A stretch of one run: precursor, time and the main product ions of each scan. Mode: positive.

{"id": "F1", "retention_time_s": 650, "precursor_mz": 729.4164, "mz": [210.1022, 247.1209, 248.1192, 264.0952, 280.1104, 286.1263, 297.1404, 302.1307, 320.2677, 330.1646, 350.0906, 356.1681, 364.1490, 366.1388, 374.1741, 379.1261, 392.1383, 393.1351, 394.1382, 410.1506, 411.1596, 412.1482, 675.4429, 694.4553, 711.3967, 726.4945, 727.4971, 729.4203], "abundance": [10, 11, 17, 14, 10, 9, 9, 16, 38, 12, 14, 9, 9, 9, 16, 9, 56, 13, 11, 100, 29, 22, 15, 16, 12, 12, 15, 57]}

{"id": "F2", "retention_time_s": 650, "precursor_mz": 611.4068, "mz": [222.1061, 234.0714, 238.0985, 246.1031, 247.1143, 248.1178, 249.1265, 250.1073, 262.1025, 264.1476, 277.1205, 278.1263, 280.1062, 285.1323, 290.1204, 300.1576, 304.1262, 308.1416, 330.1891, 331.2033, 358.1831, 359.1873, 360.1892, 376.1913, 377.1933, 544.3096, 609.3331, 611.4016], "abundance": [7, 4, 6, 6, 5, 7, 5, 5, 7, 5, 16, 11, 14, 6, 8, 5, 5, 6, 7, 6, 56, 21, 7, 45, 12, 6, 5, 100]}

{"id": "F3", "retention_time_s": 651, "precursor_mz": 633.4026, "mz": [216.9020, 220.0834, 225.0899, 244.0771, 273.1084, 275.1455, 300.1409, 325.0758, 340.1116, 351.1291, 364.1125, 433.0426, 511.3606, 515.3488, 529.3782, 530.3820, 547.3283, 548.3379, 549.3407, 565.3437, 566.3511, 567.3445, 568.3407, 578.3143, 597.4426, 615.3884, 616.4052, 633.4007], "abundance": [3, 4, 3, 4, 4, 4, 3, 3, 4, 2, 3, 2, 4, 4, 4, 3, 4, 5, 2, 15, 9, 7, 3, 3, 3, 5, 3, 100]}

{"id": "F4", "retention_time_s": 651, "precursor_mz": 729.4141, "mz": [211.0736, 235.0686, 263.1088, 266.1329, 278.1611, 281.1098, 302.1215, 306.1306, 320.2648, 338.1000, 355.1303, 357.1731, 363.0977, 364.1485, 366.1382, 371.1945, 387.1906, 392.1422, 410.1501, 411.1560, 412.1587, 424.1342, 478.7081, 628.3170, 685.3808, 713.5794, 727.4909, 729.4148], "abundance": [17, 14, 27, 16, 16, 33, 17, 15, 28, 27, 20, 21, 16, 29, 15, 17, 17, 53, 100, 51, 37, 17, 16, 15, 25, 22, 21, 54]}

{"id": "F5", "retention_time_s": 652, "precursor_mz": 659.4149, "mz": [152.0820, 213.0417, 222.0966, 246.1089, 262.1067, 268.0435, 289.1183, 292.0525, 294.1210, 302.1172, 306.0637, 307.0819, 308.0785, 324.1494, 328.1682, 329.1690, 374.1682, 380.1868, 383.0995, 392.1446, 393.2024, 411.1496, 412.1542, 555.3770, 591.3524, 656.5109, 657.4346, 659.4218], "abundance": [13, 12, 11, 11, 12, 10, 11, 25, 12, 11, 12, 15, 11, 14, 13, 11, 18, 20, 12, 32, 14, 15, 14, 22, 17, 11, 12, 100]}

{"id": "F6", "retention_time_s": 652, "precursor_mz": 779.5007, "mz": [59.0579, 231.1073, 261.1168, 267.1362, 313.2431, 339.2145, 339.2967, 341.1546, 342.1798, 356.1587, 368.2358, 369.1416, 375.2665, 412.1598, 484.1852, 497.2633, 498.2659, 504.8025, 507.1829, 523.2847, 535.7718, 643.4148, 722.2908, 734.9904, 759.4911, 777.4520, 777.5953, 779.5023], "abundance": [3, 4, 3, 3, 4, 3, 3, 3, 3, 3, 3, 3, 4, 3, 3, 18, 9, 3, 3, 3, 3, 4, 3, 3, 3, 8, 3, 100]}

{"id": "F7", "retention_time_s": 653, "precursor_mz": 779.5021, "mz": [185.0251, 222.0932, 278.1250, 290.1925, 296.0974, 298.1193, 325.1491, 326.1686, 343.1711, 382.2888, 410.1380, 497.2612, 498.2726, 499.2822, 523.2788, 548.7910, 610.1692, 624.2646, 643.4129, 644.3903, 645.4304, 662.4700, 670.4189, 733.4012, 776.5058, 777.4615, 777.6612, 779.5038], "abundance": [2, 3, 2, 3, 2, 3, 2, 2, 3, 2, 3, 15, 4, 2, 7, 2, 2, 2, 3, 2, 3, 3, 2, 2, 2, 4, 2, 100]}

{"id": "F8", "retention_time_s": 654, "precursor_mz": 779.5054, "mz": [185.0511, 221.2045, 239.2135, 243.0559, 274.1418, 279.0933, 313.2457, 339.2553, 340.1451, 356.1763, 368.2603, 385.1611, 401.1887, 404.0669, 443.1165, 497.2658, 498.2668, 523.2738, 524.2759, 629.3740, 644.4036, 669.3592, 706.8008, 718.0139, 768.6720, 775.0347, 777.4514, 779.5029], "abundance": [1, 1, 2, 2, 1, 2, 3, 2, 1, 1, 1, 1, 1, 1, 1, 21, 3, 8, 4, 1, 1, 1, 1, 1, 1, 1, 2, 100]}

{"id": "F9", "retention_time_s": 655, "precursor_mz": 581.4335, "mz": [221.0907, 236.1192, 250.1222, 262.1341, 263.1249, 278.1598, 298.1523, 301.1318, 302.1732, 303.1600, 317.1731, 318.1795, 331.1840, 342.1916, 346.2155, 386.2378, 387.0526, 399.2502, 410.1580, 429.2799, 455.2900, 496.3348, 497.3539, 498.3524, 512.3665, 513.3729, 514.3839, 581.4341], "abundance": [3, 2, 3, 4, 4, 4, 3, 2, 4, 3, 6, 8, 5, 2, 3, 4, 3, 3, 5, 4, 3, 3, 3, 3, 2, 33, 3, 100]}

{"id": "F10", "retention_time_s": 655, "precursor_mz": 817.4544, "mz": [276.1472, 290.1925, 313.2422, 339.2581, 351.1291, 353.2388, 356.1551, 359.1135, 360.2017, 362.2052, 392.1378, 393.1424, 394.1395, 418.2077, 579.2290, 590.4580, 591.4497, 592.4426, 593.4562, 617.8986, 683.4191, 684.4354, 685.4206, 686.4421, 779.5173, 798.4539, 814.5112, 815.4860], "abundance": [11, 10, 19, 23, 10, 20, 11, 13, 15, 13, 21, 14, 16, 10, 16, 10, 100, 42, 18, 11, 22, 13, 11, 10, 10, 19, 29, 72]}

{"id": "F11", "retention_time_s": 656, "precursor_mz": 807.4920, "mz": [97.9537, 302.1335, 314.1375, 341.1400, 343.1600, 344.2052, 356.1751, 364.1490, 377.1284, 381.3048, 392.1449, 393.1523, 394.1440, 395.1445, 412.1545, 511.2433, 524.2883, 551.2841, 655.3953, 656.4058, 659.4216, 710.1946, 737.4639, 753.8445, 789.4350, 803.5037, 805.5133, 807.4864], "abundance": [9, 10, 15, 11, 15, 12, 34, 20, 11, 16, 60, 34, 39, 14, 12, 10, 10, 17, 25, 14, 11, 10, 11, 10, 10, 13, 60, 100]}

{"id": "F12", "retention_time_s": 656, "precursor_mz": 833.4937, "mz": [260.1232, 265.2276, 286.1139, 288.1188, 290.1311, 292.1059, 298.1275, 314.1410, 328.1780, 349.1618, 350.1096, 351.1143, 356.1652, 364.1466, 377.1304, 391.1647, 392.1400, 393.1431, 394.1440, 410.7217, 533.2809, 583.2075, 758.4549, 789.5075, 829.4749, 830.4809, 831.5083, 833.4981], "abundance": [14, 17, 17, 19, 17, 15, 37, 19, 21, 12, 19, 13, 57, 30, 13, 18, 100, 48, 34, 13, 15, 29, 14, 19, 13, 15, 18, 100]}

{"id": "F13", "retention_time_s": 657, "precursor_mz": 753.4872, "mz": [213.1813, 218.0866, 219.0762, 243.0722, 264.1438, 272.1138, 298.1083, 305.2723, 312.1644, 313.2500, 327.1764, 331.1150, 341.2370, 342.2090, 373.1577, 402.2109, 497.2629, 498.2755, 499.2743, 575.4358, 697.6447, 709.3242, 710.3208, 711.3255, 713.2899, 751.3734, 751.5197, 753.4871], "abundance": [8, 7, 7, 6, 7, 8, 8, 9, 9, 7, 7, 7, 6, 6, 8, 6, 27, 20, 10, 12, 6, 16, 6, 13, 13, 11, 19, 100]}

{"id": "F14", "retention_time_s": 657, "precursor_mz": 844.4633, "mz": [270.9605, 301.1921, 303.1449, 315.0850, 361.2558, 379.2669, 420.1786, 503.1817, 565.1961, 575.3899, 579.2375, 583.2013, 584.2077, 585.1904, 586.2197, 605.2365, 611.6976, 617.4561, 618.4649, 619.4744, 659.4514, 678.2989, 779.5170, 839.4221, 840.4311, 841.4346, 842.4268, 844.4608], "abundance": [8, 7, 7, 6, 6, 16, 6, 6, 16, 7, 11, 9, 26, 7, 8, 18, 8, 100, 46, 19, 7, 7, 9, 11, 83, 67, 16, 11]}

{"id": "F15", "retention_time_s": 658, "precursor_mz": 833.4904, "mz": [250.0972, 259.1118, 270.1245, 275.0926, 285.0785, 288.1097, 290.1196, 296.0784, 298.1272, 300.1154, 301.1244, 314.1263, 328.1794, 349.1433, 356.1704, 357.1700, 362.1027, 364.1406, 365.1521, 392.1406, 393.1504, 394.1390, 525.2878, 561.2911, 583.2090, 798.5259, 831.5181, 833.4935], "abundance": [9, 8, 7, 8, 8, 8, 7, 8, 12, 9, 8, 10, 8, 7, 36, 11, 9, 21, 8, 100, 36, 31, 9, 8, 12, 7, 8, 64]}

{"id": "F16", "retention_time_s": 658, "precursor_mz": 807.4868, "mz": [150.1073, 201.0898, 206.0560, 260.1160, 263.0881, 266.2201, 271.1208, 272.0754, 290.1599, 311.1143, 314.1227, 323.1419, 356.1721, 378.1175, 392.1399, 394.1467, 424.2656, 511.2293, 511.9462, 523.2589, 548.2833, 551.2700, 635.2552, 655.4012, 751.4834, 803.5112, 805.5146, 807.4954], "abundance": [8, 7, 8, 7, 7, 7, 7, 7, 7, 9, 14, 8, 25, 9, 43, 16, 7, 12, 9, 7, 8, 10, 8, 7, 9, 9, 26, 100]}

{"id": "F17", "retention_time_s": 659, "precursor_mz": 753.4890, "mz": [247.1042, 250.1399, 276.1510, 298.1193, 305.1498, 311.2830, 312.1496, 319.1150, 331.2078, 332.1366, 339.1441, 346.2247, 360.2061, 420.2570, 497.2625, 499.2461, 576.5527, 591.3413, 597.5429, 630.8123, 709.3155, 710.3209, 711.3008, 750.3859, 750.5308, 751.3676, 751.5081, 753.4897], "abundance": [19, 13, 14, 12, 15, 15, 27, 12, 12, 15, 15, 15, 12, 13, 35, 15, 14, 25, 14, 20, 36, 19, 14, 13, 14, 21, 34, 100]}

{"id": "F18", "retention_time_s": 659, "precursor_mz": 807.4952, "mz": [171.0769, 209.0870, 252.1200, 272.1158, 276.1242, 288.1111, 312.1158, 314.1118, 315.1415, 342.1554, 349.1251, 356.1763, 362.1203, 392.1516, 393.1519, 425.2247, 431.1873, 506.2215, 511.2350, 631.4760, 671.3817, 709.2265, 751.4821, 752.4850, 769.4764, 804.4922, 805.5020, 807.5001], "abundance": [6, 7, 6, 6, 6, 5, 6, 7, 6, 7, 6, 11, 5, 11, 11, 7, 6, 10, 8, 7, 6, 6, 7, 6, 7, 7, 10, 100]}

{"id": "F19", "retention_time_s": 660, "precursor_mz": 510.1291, "mz": [234.1043, 248.1323, 250.1351, 253.2347, 254.2197, 255.2270, 260.1124, 263.1398, 276.1534, 282.2601, 287.1479, 301.1406, 302.1613, 312.1290, 315.1529, 342.1798, 344.2007, 345.2144, 378.1571, 380.1811, 381.1864, 382.1872, 406.1395, 442.1050, 469.1111, 486.4806, 487.1111, 508.5370], "abundance": [22, 13, 43, 13, 54, 13, 43, 18, 29, 16, 13, 13, 21, 28, 15, 13, 54, 16, 20, 100, 26, 42, 16, 18, 18, 15, 18, 13]}

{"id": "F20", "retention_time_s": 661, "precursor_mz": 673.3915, "mz": [233.0917, 234.1020, 248.1286, 252.1174, 271.1030, 274.1313, 281.1180, 286.1299, 290.1230, 295.1198, 298.1413, 338.0855, 345.1628, 356.1697, 357.1736, 364.1522, 366.1443, 374.1718, 375.1798, 378.1194, 392.1407, 393.1418, 394.1422, 410.1515, 411.1579, 412.1468, 671.4174, 673.3986], "abundance": [9, 13, 9, 18, 10, 10, 9, 12, 8, 10, 14, 10, 11, 30, 15, 10, 10, 21, 12, 10, 75, 21, 22, 100, 47, 41, 9, 46]}

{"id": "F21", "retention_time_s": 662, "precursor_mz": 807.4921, "mz": [216.9583, 219.1895, 220.1627, 281.2809, 292.2050, 296.1084, 312.1158, 366.1469, 387.2156, 410.1568, 474.2412, 480.3833, 545.2870, 631.4689, 632.4785, 637.3779, 656.6578, 658.4561, 665.9366, 674.4194, 686.9266, 730.4864, 751.4834, 785.9476, 803.5621, 804.4601, 805.5244, 807.4977], "abundance": [12, 13, 14, 13, 12, 12, 23, 14, 13, 19, 13, 13, 13, 21, 14, 13, 13, 16, 23, 15, 19, 14, 15, 16, 13, 25, 25, 100]}

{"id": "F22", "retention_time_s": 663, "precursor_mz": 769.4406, "mz": [194.9839, 234.1117, 260.1240, 272.1111, 282.1047, 311.1368, 328.1466, 341.1310, 357.2238, 358.1826, 413.1646, 434.2108, 487.1908, 489.1981, 512.2780, 531.3489, 575.4480, 593.3894, 597.4338, 598.4535, 601.3785, 670.4354, 671.4157, 673.8566, 751.5044, 767.3541, 767.5201, 769.4478], "abundance": [56, 15, 16, 14, 12, 13, 12, 14, 13, 19, 19, 12, 14, 14, 12, 13, 31, 15, 42, 16, 14, 12, 13, 13, 15, 13, 100, 55]}

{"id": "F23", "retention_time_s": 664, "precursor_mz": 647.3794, "mz": [234.1032, 246.1013, 248.1166, 249.1209, 260.1116, 272.1194, 277.1192, 280.1082, 285.1155, 290.1223, 314.1513, 328.1729, 338.1066, 356.1699, 357.1709, 364.1508, 374.1752, 375.1784, 377.1212, 382.1596, 392.1405, 393.1448, 394.1357, 410.1508, 411.1536, 412.1481, 413.1505, 647.3772], "abundance": [3, 3, 4, 3, 3, 4, 3, 6, 3, 4, 5, 3, 4, 9, 3, 9, 8, 3, 4, 3, 38, 12, 12, 100, 27, 36, 4, 31]}

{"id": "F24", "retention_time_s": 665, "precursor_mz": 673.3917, "mz": [222.0999, 224.0874, 234.0956, 248.1199, 272.1161, 280.1145, 294.1131, 314.1268, 328.1711, 338.1068, 341.1423, 342.1492, 346.1877, 356.1644, 357.1768, 364.1477, 374.1739, 377.1212, 382.1592, 392.1411, 393.1466, 394.1413, 395.1391, 410.1489, 411.1534, 412.1470, 413.1443, 673.3936], "abundance": [3, 3, 4, 5, 4, 5, 4, 4, 5, 4, 5, 3, 4, 7, 3, 3, 6, 5, 3, 45, 14, 12, 4, 100, 34, 30, 7, 30]}

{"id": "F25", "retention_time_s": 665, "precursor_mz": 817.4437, "mz": [207.0822, 300.2254, 312.1158, 314.1310, 330.2687, 336.0985, 342.0147, 351.1291, 353.2292, 356.1668, 362.0899, 364.1292, 376.1314, 391.1521, 392.1315, 557.2612, 579.2283, 591.4464, 592.4487, 593.4573, 605.4542, 683.4006, 738.5549, 769.7682, 779.5035, 815.4846, 815.7435, 817.4487], "abundance": [5, 6, 4, 7, 4, 4, 7, 5, 9, 10, 4, 5, 8, 5, 7, 4, 19, 100, 42, 7, 4, 7, 4, 4, 7, 19, 6, 25]}

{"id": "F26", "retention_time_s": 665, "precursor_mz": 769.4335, "mz": [188.0289, 194.9845, 263.2018, 275.1032, 287.1597, 327.7132, 330.1876, 339.2615, 342.1952, 358.1763, 363.1279, 374.1805, 376.1809, 447.2324, 575.4492, 576.4429, 577.4562, 597.4388, 598.4254, 615.4320, 645.4019, 663.4220, 698.4195, 744.4050, 764.9648, 766.5525, 767.5090, 769.4428], "abundance": [21, 43, 22, 17, 18, 18, 36, 17, 20, 68, 16, 17, 21, 16, 42, 19, 20, 20, 37, 22, 16, 16, 16, 16, 20, 20, 100, 52]}

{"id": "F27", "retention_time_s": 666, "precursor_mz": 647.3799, "mz": [234.1024, 248.1153, 249.1232, 262.1256, 264.1129, 272.1161, 280.1072, 288.1197, 290.1266, 294.1151, 328.1740, 346.1819, 356.1704, 357.1737, 364.1512, 366.1432, 374.1732, 377.1161, 382.1544, 392.1412, 393.1448, 394.1385, 395.1345, 410.1512, 411.1548, 412.1485, 413.1510, 647.3781], "abundance": [4, 4, 3, 4, 3, 4, 4, 3, 3, 4, 6, 3, 10, 3, 5, 3, 7, 3, 3, 41, 12, 13, 4, 100, 24, 24, 4, 30]}

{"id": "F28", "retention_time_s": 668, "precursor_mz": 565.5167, "mz": [255.2066, 264.1024, 264.1749, 272.1190, 281.2702, 282.2511, 296.7450, 297.1899, 299.2796, 300.2774, 309.2931, 310.2817, 311.2790, 327.3014, 328.1288, 345.1106, 359.1784, 391.1268, 422.4161, 429.1379, 449.1218, 467.1047, 510.2455, 512.1193, 545.3019, 548.4774, 561.3275, 565.5101], "abundance": [12, 18, 12, 17, 29, 100, 12, 16, 30, 22, 22, 93, 33, 67, 16, 13, 18, 19, 16, 18, 26, 15, 20, 23, 20, 18, 12, 76]}

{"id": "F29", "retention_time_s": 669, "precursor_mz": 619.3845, "mz": [194.0735, 206.9538, 218.0772, 220.0965, 234.0922, 245.9131, 246.9640, 248.9516, 287.1597, 354.9141, 382.1767, 395.9198, 455.9568, 457.9191, 463.1039, 467.1323, 473.3947, 475.9614, 495.9612, 513.3607, 539.9726, 546.2998, 549.3394, 557.1258, 557.9688, 575.2828, 600.5231, 619.3884], "abundance": [24, 21, 20, 17, 22, 20, 20, 20, 19, 22, 31, 18, 22, 22, 21, 18, 27, 20, 18, 17, 19, 19, 18, 18, 30, 22, 21, 100]}

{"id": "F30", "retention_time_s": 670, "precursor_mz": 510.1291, "mz": [224.1179, 236.1226, 249.1427, 250.1352, 260.1193, 263.1366, 273.1366, 274.1321, 275.1406, 276.1497, 288.1546, 300.1480, 327.1681, 328.1750, 330.1907, 342.1957, 344.2078, 345.2147, 371.2145, 378.1585, 380.1757, 381.1839, 382.1776, 406.1167, 408.1172, 424.1211, 487.1247, 508.5229], "abundance": [23, 26, 17, 36, 32, 16, 19, 36, 20, 22, 20, 18, 22, 16, 17, 29, 100, 29, 20, 21, 63, 65, 21, 30, 23, 20, 18, 25]}

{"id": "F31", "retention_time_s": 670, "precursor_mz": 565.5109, "mz": [237.1944, 281.2661, 282.2524, 283.2483, 284.2645, 288.1111, 299.2802, 300.2885, 309.3626, 310.2841, 311.2747, 312.1384, 312.2736, 316.1836, 327.3027, 346.0468, 367.7711, 396.1608, 418.1946, 443.3178, 463.1588, 471.1781, 502.4562, 546.2998, 547.5074, 561.2963, 562.2233, 562.3318], "abundance": [10, 13, 100, 16, 11, 11, 29, 27, 8, 50, 11, 8, 12, 12, 27, 9, 11, 10, 13, 10, 10, 9, 11, 8, 8, 8, 10, 15]}

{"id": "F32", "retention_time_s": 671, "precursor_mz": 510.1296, "mz": [236.1199, 241.1676, 250.1362, 251.1407, 259.1089, 263.1372, 274.1399, 276.1486, 286.1127, 288.1544, 290.1707, 328.1866, 329.1772, 342.1935, 343.1947, 344.2068, 348.1056, 365.1313, 371.2022, 379.1791, 380.1811, 381.1800, 406.1183, 440.1156, 442.0937, 469.1089, 471.1120, 489.1096], "abundance": [15, 12, 37, 24, 17, 12, 17, 28, 15, 18, 16, 11, 16, 21, 15, 73, 12, 13, 12, 11, 100, 28, 19, 12, 14, 23, 30, 19]}

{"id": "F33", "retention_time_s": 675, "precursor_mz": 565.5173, "mz": [242.0297, 256.1342, 274.1418, 281.2635, 282.2559, 282.8705, 283.2510, 284.2678, 298.9895, 299.2756, 305.1832, 309.2957, 310.2818, 310.9569, 311.2841, 312.2933, 327.3004, 328.3096, 372.1486, 386.4007, 449.1083, 470.7077, 488.0707, 548.4973, 562.3506, 563.2214, 563.5240, 565.5150], "abundance": [3, 3, 4, 20, 62, 3, 13, 4, 3, 29, 3, 20, 100, 3, 13, 3, 22, 3, 3, 3, 3, 4, 5, 3, 4, 3, 3, 7]}

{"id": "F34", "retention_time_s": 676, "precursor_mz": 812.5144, "mz": [150.1073, 194.9716, 234.1020, 280.1273, 290.1310, 306.1194, 344.1874, 352.1114, 353.2271, 373.1700, 392.1472, 393.1340, 426.1454, 557.3214, 562.2888, 591.4455, 683.4233, 684.4168, 693.3575, 746.5063, 764.5164, 768.5836, 779.5057, 780.5061, 791.4798, 793.4359, 809.4991, 810.4565], "abundance": [51, 16, 16, 19, 21, 16, 19, 17, 20, 18, 25, 18, 16, 22, 17, 66, 100, 25, 17, 18, 20, 19, 68, 17, 24, 22, 32, 26]}

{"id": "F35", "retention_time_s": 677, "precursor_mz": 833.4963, "mz": [210.0712, 265.2328, 272.1126, 302.1394, 321.1567, 324.0995, 328.9955, 330.1412, 334.0733, 342.1554, 346.1773, 351.1888, 356.1683, 364.1445, 392.1450, 394.1364, 409.1703, 429.2144, 583.2066, 671.3435, 683.4148, 690.3728, 788.6129, 815.4850, 829.4962, 830.4938, 831.5269, 833.4935], "abundance": [20, 17, 23, 17, 27, 22, 17, 17, 17, 22, 17, 24, 49, 34, 100, 53, 26, 18, 38, 17, 23, 22, 20, 24, 21, 24, 51, 48]}

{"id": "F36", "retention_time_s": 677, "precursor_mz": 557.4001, "mz": [182.0627, 183.0705, 185.0598, 186.0759, 206.0713, 236.1106, 246.0931, 247.1042, 250.0895, 263.1294, 292.1070, 313.0852, 320.2776, 328.1057, 355.1664, 380.1479, 387.3913, 392.1487, 403.2727, 410.1380, 421.2787, 422.2065, 422.3018, 470.0832, 520.4482, 541.3641, 555.3820, 557.3987], "abundance": [9, 8, 6, 9, 7, 13, 8, 6, 8, 6, 6, 7, 6, 7, 5, 7, 7, 7, 6, 6, 22, 5, 12, 8, 6, 7, 20, 100]}

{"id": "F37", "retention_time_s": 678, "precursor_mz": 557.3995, "mz": [213.1534, 227.1317, 236.1104, 241.1281, 246.1031, 262.1325, 265.1602, 271.1523, 273.1189, 291.1054, 304.1857, 320.1635, 320.2607, 324.1225, 328.1173, 329.1227, 344.2111, 421.2903, 422.2764, 446.2891, 481.2220, 499.0325, 499.3031, 501.3279, 525.3317, 547.2836, 555.3795, 557.3951], "abundance": [5, 9, 10, 8, 7, 12, 6, 7, 7, 9, 9, 6, 6, 6, 6, 6, 7, 27, 18, 8, 7, 5, 6, 5, 12, 6, 6, 100]}

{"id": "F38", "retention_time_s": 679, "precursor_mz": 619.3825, "mz": [167.9147, 222.1061, 245.9131, 246.1031, 277.1371, 285.9187, 291.9326, 310.9294, 331.9492, 347.2100, 349.9475, 352.1452, 386.2378, 411.9087, 415.9423, 420.2962, 449.3192, 475.9643, 499.3458, 514.3868, 539.9602, 557.9572, 569.2286, 605.2346, 616.3893, 617.4099, 617.5770, 619.3845], "abundance": [25, 21, 21, 23, 36, 21, 24, 27, 21, 26, 24, 27, 23, 20, 29, 25, 53, 21, 24, 23, 52, 46, 24, 20, 28, 54, 20, 100]}

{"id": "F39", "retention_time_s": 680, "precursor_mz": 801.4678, "mz": [246.1131, 247.1042, 277.1371, 294.0715, 305.1053, 313.1303, 314.1336, 322.1056, 356.1708, 372.2101, 383.1868, 392.1436, 395.1971, 409.1703, 431.2393, 494.2589, 543.3063, 547.2478, 655.4169, 669.4100, 670.4080, 672.4116, 765.4965, 766.5096, 767.5109, 780.4883, 799.5481, 801.4705], "abundance": [17, 20, 16, 18, 20, 16, 18, 19, 18, 18, 17, 23, 20, 26, 38, 19, 17, 17, 20, 100, 47, 19, 33, 21, 28, 23, 34, 57]}

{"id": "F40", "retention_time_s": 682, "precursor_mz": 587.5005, "mz": [221.0907, 235.0979, 264.1128, 275.8650, 277.1796, 313.1190, 339.1441, 356.1763, 362.1567, 369.0559, 371.2145, 386.4258, 395.1464, 412.1416, 420.1916, 529.3575, 567.3289, 570.5069, 584.0776, 584.3858, 584.5707, 585.3793, 585.6965, 587.4944], "abundance": [7, 4, 9, 3, 7, 6, 7, 3, 3, 6, 4, 3, 7, 8, 4, 3, 7, 6, 3, 4, 6, 9, 9, 100]}

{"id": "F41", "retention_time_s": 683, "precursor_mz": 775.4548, "mz": [194.9805, 232.0872, 273.0978, 301.0765, 313.1039, 339.1206, 356.1623, 357.1724, 358.1639, 392.1529, 393.1389, 403.1920, 421.1985, 441.1728, 479.2243, 483.2534, 494.5992, 504.2154, 519.2360, 520.2446, 577.4624, 643.3999, 644.3897, 739.4863, 740.4921, 749.1958, 771.4567, 775.4647], "abundance": [16, 14, 14, 14, 16, 16, 31, 27, 15, 16, 19, 27, 15, 17, 16, 19, 19, 17, 16, 19, 15, 100, 33, 60, 35, 20, 18, 94]}

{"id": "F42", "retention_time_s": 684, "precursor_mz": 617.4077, "mz": [207.0730, 219.0668, 235.1077, 236.1156, 252.2111, 259.1529, 285.1216, 290.8988, 302.2613, 317.1705, 329.1689, 354.1459, 368.1379, 375.2541, 379.1542, 380.1728, 383.1619, 396.1989, 413.9295, 470.3067, 475.9643, 513.3724, 534.8131, 549.3253, 597.4806, 614.4691, 615.4174, 617.4066], "abundance": [51, 28, 39, 40, 36, 58, 43, 55, 27, 28, 40, 37, 28, 31, 33, 42, 31, 27, 40, 33, 39, 48, 39, 46, 36, 39, 40, 100]}

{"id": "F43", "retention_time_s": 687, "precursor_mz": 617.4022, "mz": [226.2199, 246.1131, 265.1394, 309.9235, 310.2715, 312.1227, 315.1415, 317.1592, 351.1291, 352.1457, 374.1805, 380.1875, 382.1738, 391.2781, 416.9440, 432.3000, 455.9481, 487.3809, 495.2799, 512.3646, 513.3607, 515.3849, 539.9411, 549.3488, 550.3557, 551.3586, 581.4460, 617.4097], "abundance": [7, 10, 10, 7, 7, 8, 9, 10, 16, 7, 10, 19, 7, 7, 8, 9, 7, 7, 7, 8, 7, 13, 7, 28, 17, 20, 16, 100]}

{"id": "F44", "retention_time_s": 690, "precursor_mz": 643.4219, "mz": [208.0926, 235.1039, 250.1269, 251.1426, 265.1582, 316.1706, 317.1792, 328.1750, 344.2046, 351.1232, 352.1328, 353.1399, 354.1343, 365.1453, 366.1523, 380.1795, 381.1771, 382.1843, 443.2986, 457.3238, 539.3840, 540.3875, 575.3631, 576.3652, 577.3638, 578.3622, 607.4517, 643.4224], "abundance": [2, 2, 5, 3, 3, 2, 2, 2, 4, 2, 9, 2, 3, 3, 3, 9, 5, 3, 2, 4, 6, 2, 31, 15, 11, 3, 2, 100]}

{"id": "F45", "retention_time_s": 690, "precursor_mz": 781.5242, "mz": [165.1013, 221.1286, 236.1254, 259.1118, 261.1168, 280.1380, 315.1076, 328.1654, 340.2015, 341.1310, 358.1976, 362.1203, 373.1903, 375.2088, 376.2101, 377.2202, 389.1751, 405.1568, 421.2508, 424.1868, 486.7477, 511.3261, 513.3896, 566.3424, 580.6316, 697.4258, 779.4757, 781.5181], "abundance": [8, 6, 7, 7, 9, 5, 5, 8, 6, 5, 7, 9, 6, 12, 8, 6, 7, 7, 6, 6, 5, 5, 6, 6, 10, 5, 8, 100]}

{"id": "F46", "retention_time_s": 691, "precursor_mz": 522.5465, "mz": [222.1061, 226.1432, 252.1200, 265.1083, 270.3027, 271.1103, 275.1032, 277.1583, 288.1544, 297.2943, 298.3122, 300.1259, 322.1056, 330.1760, 354.1819, 359.1784, 360.1940, 376.1994, 378.1618, 380.9937, 392.1866, 398.7917, 413.0610, 435.1545, 456.1065, 503.1137, 519.2482, 522.5529], "abundance": [9, 8, 9, 9, 13, 8, 10, 14, 8, 8, 10, 9, 9, 8, 9, 9, 25, 7, 10, 12, 8, 8, 8, 8, 8, 11, 7, 100]}

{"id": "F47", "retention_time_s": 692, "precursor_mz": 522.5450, "mz": [163.0924, 196.0948, 224.0962, 254.2560, 264.1128, 269.2870, 270.2817, 271.2888, 274.1313, 278.1250, 283.0800, 290.1165, 298.3064, 312.1158, 321.1339, 330.1876, 358.1642, 360.1819, 369.7788, 392.1866, 394.1459, 406.2868, 422.1082, 485.1036, 496.8275, 502.3419, 503.1137, 522.5510], "abundance": [8, 6, 9, 11, 12, 8, 9, 6, 16, 7, 8, 11, 8, 8, 10, 11, 8, 7, 9, 16, 7, 8, 9, 7, 7, 16, 6, 100]}

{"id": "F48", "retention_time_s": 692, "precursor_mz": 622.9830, "mz": [249.1226, 276.1479, 288.1427, 316.1676, 317.1725, 329.1782, 346.2129, 352.1360, 354.1390, 355.1308, 367.1398, 382.1763, 383.1752, 417.3066, 432.3031, 486.3645, 501.3728, 513.3726, 514.3800, 550.3622, 551.3491, 552.3462, 553.3503, 618.4103, 619.4057, 620.4103, 621.4119, 622.9819], "abundance": [2, 2, 3, 2, 4, 2, 2, 4, 5, 3, 2, 6, 6, 2, 2, 2, 3, 3, 4, 3, 18, 17, 2, 11, 100, 61, 10, 3]}

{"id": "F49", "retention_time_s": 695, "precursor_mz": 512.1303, "mz": [202.0945, 218.0583, 236.1194, 236.1940, 248.1116, 250.1364, 273.1189, 277.1446, 288.1468, 289.1473, 297.0965, 312.1130, 328.1750, 330.1789, 342.1880, 343.1935, 344.2069, 345.2154, 380.1819, 381.1736, 382.1795, 408.1078, 425.1195, 426.1322, 444.0832, 469.1101, 471.0985, 487.1093], "abundance": [15, 13, 18, 15, 13, 19, 16, 20, 19, 20, 22, 20, 31, 16, 16, 22, 100, 14, 49, 43, 31, 23, 16, 20, 18, 24, 13, 16]}

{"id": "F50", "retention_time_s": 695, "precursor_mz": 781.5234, "mz": [226.1336, 249.1327, 250.0996, 260.1187, 281.1526, 288.1208, 290.1333, 296.2291, 315.1642, 341.1496, 356.1600, 358.1884, 361.2039, 375.2047, 395.1464, 412.2969, 453.2654, 508.1309, 509.3387, 514.3723, 530.2819, 713.5283, 729.6940, 761.4073, 778.4943, 779.4384, 779.6238, 781.5173], "abundance": [20, 21, 20, 34, 21, 21, 23, 21, 20, 42, 25, 27, 25, 62, 23, 22, 21, 20, 23, 20, 22, 22, 25, 21, 21, 100, 36, 90]}

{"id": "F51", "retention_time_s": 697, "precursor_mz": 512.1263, "mz": [159.1033, 212.1215, 238.1477, 248.1208, 252.1403, 260.1234, 265.1602, 274.1313, 275.1336, 276.1496, 277.1477, 286.1308, 296.0974, 301.1581, 314.1641, 328.1736, 329.1779, 342.2012, 343.1904, 344.2119, 345.2109, 378.1494, 380.1813, 381.1794, 382.1925, 436.9117, 487.1304, 508.5523], "abundance": [17, 14, 16, 17, 27, 55, 17, 27, 38, 25, 20, 18, 15, 21, 27, 19, 19, 16, 17, 95, 17, 21, 100, 65, 25, 15, 22, 19]}

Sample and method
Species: Cyanobacteria
Acquired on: microTOF LC
Preparation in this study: Crude extracts and 75% and 100% MeOH fractions after C8 chromatography; analysed by LC-MS on a microTOF LC instrument.
Material: culture extract
Method: microTOF LC
Setting: freshwater
Dataset: Freshwater Cyanobacteria Crudes and Fractions University of Hawaii at Manoa
MassIVE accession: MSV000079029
